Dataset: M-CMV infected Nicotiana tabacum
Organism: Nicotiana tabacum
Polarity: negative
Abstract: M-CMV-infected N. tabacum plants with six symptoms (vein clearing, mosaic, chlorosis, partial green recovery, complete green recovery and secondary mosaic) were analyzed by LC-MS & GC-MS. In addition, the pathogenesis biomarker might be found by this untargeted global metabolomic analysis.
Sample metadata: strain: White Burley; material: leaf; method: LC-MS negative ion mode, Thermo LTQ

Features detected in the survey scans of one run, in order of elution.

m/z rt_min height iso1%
791.5 4.93 9.9e2 -
628.9 4.93 9.5e2 -
457.4 4.94 1.1e3 -
622.9 4.94 9.8e2 -
480.6 4.94 9.6e2 -
773.3 4.94 9.5e2 -
686.8 4.94 8.8e2 -
495.3 4.94 8.7e2 -
787.4 4.94 7.9e2 -
263.3 4.95 5.0e3 -
519.1 4.95 4.7e3 30
435.4 4.95 4.3e3 44
715.2 4.95 3.6e3 42
623.4 4.95 3.0e3 -
555.4 4.95 1.9e3 -
545.5 4.95 1.3e3 -
757.4 4.95 1.2e3 -
586.6 4.95 1.2e3 -
556.4 4.95 1.1e3 -
737.3 4.95 9.6e2 -
364.4 4.95 8.8e2 -
585.5 4.95 8.6e2 -
391.2 4.95 8.3e2 -
745.4 4.95 7.2e2 -
357.4 4.96 4.1e3 -
943.5 4.96 3.3e3 -
518.5 4.96 1.9e3 -
250.9 4.96 1.7e3 -
731.3 4.96 1.0e3 -
513.4 4.96 9.7e2 -
690.5 4.96 8.7e2 -
583.3 4.96 8.3e2 -
867.4 4.96 7.5e2 -
743.5 4.96 7.3e2 -
566.4 4.96 7.2e2 -
944.6 4.96 5.7e3 -
668.6 4.96 4.4e3 -
603.4 4.96 1.3e3 -
372.7 4.96 1.0e3 -
754.6 4.96 7.1e2 -
569.3 4.97 4.8e3 32
455.3 4.97 1.4e3 -
591.3 4.97 1.4e3 -
602.4 4.97 1.3e3 -
336.5 4.97 8.2e2 -
810.5 4.97 7.2e2 -
236.3 4.98 1.8e3 -
114.1 4.98 1.2e3 -
831.7 4.99 3.5e3 -
307.3 4.99 2.8e3 -
381.2 4.99 2.7e3 -
515.4 4.99 1.3e3 -
856.3 4.99 8.8e2 -
526.5 4.99 7.1e2 -
631.2 4.99 5.8e3 39
557.4 4.99 4.9e3 29
699.1 4.99 2.7e3 34
595.4 4.99 2.0e3 44
587.3 4.99 1.8e3 -
697.3 4.99 1.6e3 -
579.4 4.99 1.5e3 -
841.6 4.99 1.1e3 -
742.6 4.99 9.5e2 -
902.4 4.99 7.7e2 -
588.6 5.00 2.5e3 -
323.3 5.00 2.2e3 -
467.3 5.00 2.1e3 -
206.5 5.00 9.9e2 -
559.5 5.01 2.7e3 46
583.5 5.01 1.8e3 -
852.6 5.01 1.4e3 -
372.3 5.01 1.3e3 -
643.4 5.01 1.1e3 -
966.9 5.01 9.3e2 -
644.6 5.01 9.1e2 -
717.3 5.01 7.6e2 -
602.6 5.02 1.3e3 -
553.3 5.02 1.2e3 -
901.5 5.02 1.1e3 -
347.3 5.03 5.1e3 -
250.3 5.03 3.9e3 -
665.2 5.03 3.7e3 48
527.5 5.03 2.8e3 29
483.5 5.03 2.7e3 -
541.4 5.03 1.8e3 43
568.3 5.03 1.2e3 -
701.3 5.03 1.0e3 -
402.5 5.03 1.0e3 -
752.5 5.03 9.2e2 -
273.2 5.04 4.6e3 -
421.1 5.04 2.7e3 26
385.3 5.04 2.7e3 -
235.2 5.04 2.6e3 -
649.5 5.04 1.7e3 -
443.0 5.04 1.6e3 -
441.4 5.04 1.3e3 -
801.3 5.04 1.1e3 -
330.4 5.04 9.3e2 -
490.7 5.04 7.0e2 -
365.3 5.04 5.8e3 -
